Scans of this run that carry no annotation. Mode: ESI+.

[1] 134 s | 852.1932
116.0750	6
138.0563	5
163.0484	6
168.0629	5
181.1153	5
185.1665	8
186.0604	6
204.0858	16
205.0914	6
231.1221	6
231.1697	100
232.1142	5
245.0495	6
274.0888	5
366.1319	11
622.0292	25
623.0297	6

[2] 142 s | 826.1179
139.0676	2
145.0480	3
146.0654	3
186.0765	3
188.0701	53
189.0719	10
204.0838	16
205.0957	23
206.0997	3
250.0750	2
282.1206	3
305.0914	2
366.1400	10
367.1473	2
377.1054	2
395.1059	2
558.0336	2
621.8789	2
621.9324	6
622.0305	100
623.0414	11
624.0394	3

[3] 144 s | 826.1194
146.0609	3
168.0642	2
187.0632	2
188.0683	58
189.0737	9
204.0845	5
205.0946	29
274.0975	3
289.0809	2
366.1309	3
622.0249	100
623.0385	16
624.0373	4

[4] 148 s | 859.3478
138.0554	17
145.0502	12
163.0601	44
168.0637	23
173.0962	13
204.0852	100
205.0855	8
274.0865	12
274.1373	9
275.0988	9
325.1087	14
366.1356	53
367.1423	11
431.2122	9
501.2562	9
528.1880	13
532.2396	11
534.2443	8
535.2520	8
692.2722	5
704.3470	43
705.3337	18

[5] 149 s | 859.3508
138.0562	8
145.0497	7
163.0602	63
168.0647	13
173.0921	29
186.0764	14
204.0862	100
205.0893	14
274.0920	8
274.1408	7
275.1432	6
325.1102	16
366.1404	49
367.1410	10
431.2127	8
454.2099	8
501.2633	9
528.1940	15
532.2584	11
690.2477	7
704.3465	73
705.3488	24

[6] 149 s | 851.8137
138.0514	7
163.0668	10
167.0217	9
168.0665	13
197.0458	10
204.0864	73
215.0466	11
229.1548	34
231.1731	33
233.1566	9
256.0883	10
274.0891	100
275.1016	10
292.1025	69
366.1367	71
367.1418	19
368.1565	11
417.2431	7
418.2235	7
528.1883	10
622.0186	7
690.2657	7

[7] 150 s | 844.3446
127.0380	7
138.0522	9
163.0595	35
168.0650	18
173.0907	33
175.0624	8
186.0749	7
204.0857	100
205.0882	8
241.0658	6
274.1326	13
295.1001	12
366.1396	33
431.2130	7
455.2205	7
501.2746	10
504.7282	5
528.1918	10
535.7469	10
704.3533	31
705.3523	21
706.3414	9

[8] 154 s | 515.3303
130.0853	11
147.0749	13
158.0953	30
162.0572	22
168.0634	13
174.0523	11
175.1203	26
176.1178	10
184.1179	11
197.1300	12
200.1461	19
211.1082	10
225.1255	12
239.1488	10
242.1518	41
257.1593	37
268.0911	9
274.1858	14
341.2149	14
367.2010	10
385.2191	19
515.3287	100

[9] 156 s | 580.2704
84.0479	8
116.0722	14
175.1169	13
186.0645	7
187.0821	9
199.0530	6
203.1031	6
209.0844	8
212.0992	7
213.1228	100
214.1228	8
215.1357	7
221.0650	8
240.0933	23
248.0682	8
257.1301	10
270.0717	9
280.0298	7
297.1116	7
307.1115	8
324.1521	6
368.1541	10

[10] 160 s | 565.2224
120.0806	3
134.0968	100
135.1001	8
151.1253	3
195.0774	4
195.1134	14
197.1271	21
198.1319	3
205.0947	3
213.1222	3
223.1092	5
241.1116	4
242.1163	3
265.1181	4
283.1270	3
305.1503	7
349.1371	8
367.1466	7
385.1585	8
386.1682	4
403.1627	4
475.1824	4

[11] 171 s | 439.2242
110.0748	16
116.0704	5
136.0766	8
143.1212	8
182.1284	5
211.1019	5
213.1183	11
215.1405	16
221.0952	5
224.1533	6
230.0424	100
231.0420	9
235.1205	9
263.0809	5
267.1098	7
290.1105	5
303.1376	7
338.1769	5
354.1687	12
375.1497	7
437.1796	5
437.2487	10

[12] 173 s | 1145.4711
163.0589	9
204.0878	11
233.1457	15
265.0893	8
265.1209	6
292.0971	7
302.1521	4
348.1509	5
366.1540	6
367.1404	5
461.2314	4
479.2513	6
497.2585	100
498.2636	40
499.2665	14
659.3107	18
660.3032	14
821.3582	21
822.3441	4
822.3878	4
983.4295	4
984.4322	6

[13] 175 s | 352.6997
84.0457	8
136.0622	74
137.0587	8
146.0594	17
148.0618	14
158.0913	12
163.0432	13
174.0522	10
175.0817	15
175.1205	17
177.0544	15
180.1317	9
191.0590	8
195.1124	10
202.1042	25
203.1100	12
220.1190	100
221.1223	12
223.1600	13
270.0862	9
276.1632	10
351.1881	9

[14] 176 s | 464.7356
129.0999	7
147.1145	10
172.0985	5
185.1254	5
191.0903	6
199.1056	10
201.1236	100
202.1144	5
215.1038	7
229.1223	5
237.0943	8
244.1644	39
247.1273	4
248.1367	5
271.1046	4
298.0243	5
322.6526	5
328.1506	8
350.6848	8
355.1978	11
457.1839	14
463.2172	5

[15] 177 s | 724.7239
100.0770	42
100.1105	10
101.0827	4
118.0869	11
126.0924	9
144.0735	5
144.1020	100
145.0499	4
145.1091	5
146.1069	5
177.0527	4
191.0572	4
198.1062	5
213.1199	5
310.1731	33
311.1758	9
483.1584	4
528.1786	4
546.1753	5
602.3254	16
603.3135	4
722.3685	17

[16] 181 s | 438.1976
85.0306	8
86.0980	8
110.0720	100
111.0763	11
116.0745	15
134.1074	8
135.0854	8
138.0637	23
149.1009	8
166.0618	59
178.1004	9
182.0555	17
187.0739	9
188.0701	10
210.0498	18
225.0193	7
231.1122	8
233.1368	8
253.1113	10
261.1323	18
272.0115	9
287.0393	7

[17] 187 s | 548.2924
86.0957	16
115.0844	9
130.0848	10
175.0470	11
175.0960	9
185.0911	22
191.0785	9
195.0707	11
201.1221	100
203.0997	16
212.1337	9
213.1297	17
219.1362	19
229.1173	27
237.0300	8
258.1479	12
259.0636	9
284.1635	14
310.1689	10
312.1524	23
319.1898	9
341.1420	11

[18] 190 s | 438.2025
86.0951	4
110.0699	6
120.0794	22
158.0863	5
198.0903	20
201.1263	5
210.1122	18
212.1261	5
219.0813	7
230.1159	10
243.1162	4
246.1108	10
264.1233	29
279.1703	16
282.1288	5
311.1717	9
352.1909	4
357.1801	100
359.1994	10
387.1891	19
405.1993	25
423.2097	5

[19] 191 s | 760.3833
101.0716	28
159.0766	22
214.1527	9
244.0889	7
259.1346	8
282.1451	7
286.1380	13
287.1358	100
288.1314	8
313.1542	11
357.1750	24
372.2225	14
397.1710	13
400.2245	21
401.2183	7
414.1988	8
457.2299	9
474.2520	16
572.2763	9
602.3162	10
643.3019	18
760.3931	23

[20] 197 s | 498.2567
116.0690	8
136.0717	7
147.0424	8
147.0772	7
175.1219	8
177.0567	11
185.0923	17
193.0765	7
195.0747	7
211.1006	7
213.0872	11
213.1237	100
214.1267	21
216.0883	7
240.0961	10
245.0578	7
356.2168	8
466.2746	10
467.2739	11
478.2728	11
495.3000	63
496.2999	33

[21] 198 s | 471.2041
116.0726	19
124.0384	8
136.0741	17
146.1624	9
181.0885	9
183.1129	8
189.1087	11
197.1261	9
201.0961	8
201.1243	63
206.0792	9
207.0668	10
213.0831	10
225.1202	10
229.1551	100
242.1504	11
243.1437	9
244.1183	8
251.1137	8
336.1539	11
356.1848	8
437.2307	9

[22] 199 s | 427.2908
104.1076	6
134.1010	6
136.0741	6
142.0657	5
149.1033	8
152.0906	5
152.1360	6
156.0820	5
169.1326	11
171.1026	5
177.0537	5
184.0726	100
185.0813	5
185.1642	25
192.1015	8
195.0979	6
204.0518	6
215.1374	80
216.1438	6
219.1191	4
267.0812	6
277.1373	5

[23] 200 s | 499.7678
101.0720	11
130.0526	16
147.0760	15
148.0406	15
156.0749	11
162.0245	13
172.0584	14
179.0470	19
182.0783	8
189.0271	16
213.0864	20
213.1229	100
215.1381	10
217.0624	9
231.1154	8
247.0743	34
271.1880	10
275.0689	55
276.0693	11
352.1698	8
378.1056	8
497.2995	10

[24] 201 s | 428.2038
86.0949	8
97.1008	3
104.1081	28
106.0285	4
109.1033	4
124.9995	7
132.0814	3
148.0767	3
156.0518	3
166.0319	4
177.0527	2
184.0726	100
185.0768	7
194.1165	3
215.1397	11
216.1350	3
221.1277	3
226.0640	3
229.1202	3
245.1382	9
268.0826	3
428.2033	4

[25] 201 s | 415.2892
84.0434	4
86.0978	11
104.1090	14
110.0673	6
124.0666	4
125.0004	13
130.0487	5
155.1071	5
157.0805	5
159.0887	5
159.1048	4
173.1295	5
184.0730	100
185.0776	7
187.0932	5
199.1790	7
225.1156	4
231.1394	4
231.1639	7
232.1642	5
250.1378	6
372.1949	5

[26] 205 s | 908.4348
116.0700	6
127.0402	4
177.0507	4
213.1228	6
217.0790	5
246.1466	16
261.1223	8
278.1469	5
309.0799	4
341.1877	4
385.1656	7
389.1799	21
390.1786	8
403.1877	4
493.2862	12
506.1836	5
506.2610	100
507.2609	31
508.2685	10
565.1575	4
571.1569	4
908.4324	18

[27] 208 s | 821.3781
159.0922	46
215.1379	17
216.0975	18
273.1209	18
331.1400	20
386.1998	18
388.1634	19
415.1751	15
474.2196	14
485.1771	15
502.2036	30
585.2469	23
586.2218	29
603.2518	37
671.3210	14
677.3262	17
698.3268	36
699.3212	22
700.3346	14
716.3393	41
804.3625	16
821.3785	100

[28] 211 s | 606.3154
86.0987	9
116.0693	11
136.0748	19
147.0750	11
187.1424	16
215.1387	100
216.1390	19
218.0978	12
236.1105	9
244.1286	21
263.1440	8
265.1182	41
265.1498	12
293.1114	46
295.1636	11
313.1724	16
314.2036	8
316.1938	8
331.1848	14
341.1671	9
362.2067	8
391.1931	12

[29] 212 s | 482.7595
86.0970	9
101.0698	8
116.0710	6
184.0753	9
187.1442	100
188.1424	9
198.1229	4
203.1189	5
213.1194	7
215.1376	25
226.1158	17
229.1191	5
229.1516	4
248.1342	5
276.1390	5
373.1898	13
374.1892	9
375.2223	6
376.2003	5
396.1890	7
397.1935	4
446.2716	4

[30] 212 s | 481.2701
86.0984	8
120.0779	7
136.0753	7
142.1179	4
177.0521	8
187.1080	8
187.1432	100
188.1478	11
205.1079	4
209.0751	5
213.0911	5
215.1393	17
223.1035	8
226.1182	26
249.1255	7
276.1531	5
277.1191	4
373.1874	13
374.1910	6
425.2171	6
426.2112	4
444.2116	8

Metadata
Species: Mus musculus
MS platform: maXis
Study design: Antibiotic-treated mice were gavaged with individual bile acids (glycocholic, taurocholic, tyrosocholic, or a phenylalanocholic/leucocholic/tyrosocholic mix) or vehicle. Tissues and blood from many body sites were profiled by LC-MS to map bile acid distribution.
This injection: material: caecum; health: healthy; treatment: gavage of Glycocholic acid; method: C18 reverse phase, ESI positive, maXis Impact HD; background: antibiotic treated (ampicillin, vancomycin, neomycin, metronidazole); extract: methanol-water (7:3)
Project: Antibiotic Mice All Tissue
Keywords: Antibiotics, Bile Acids, Mice tissue
Accession: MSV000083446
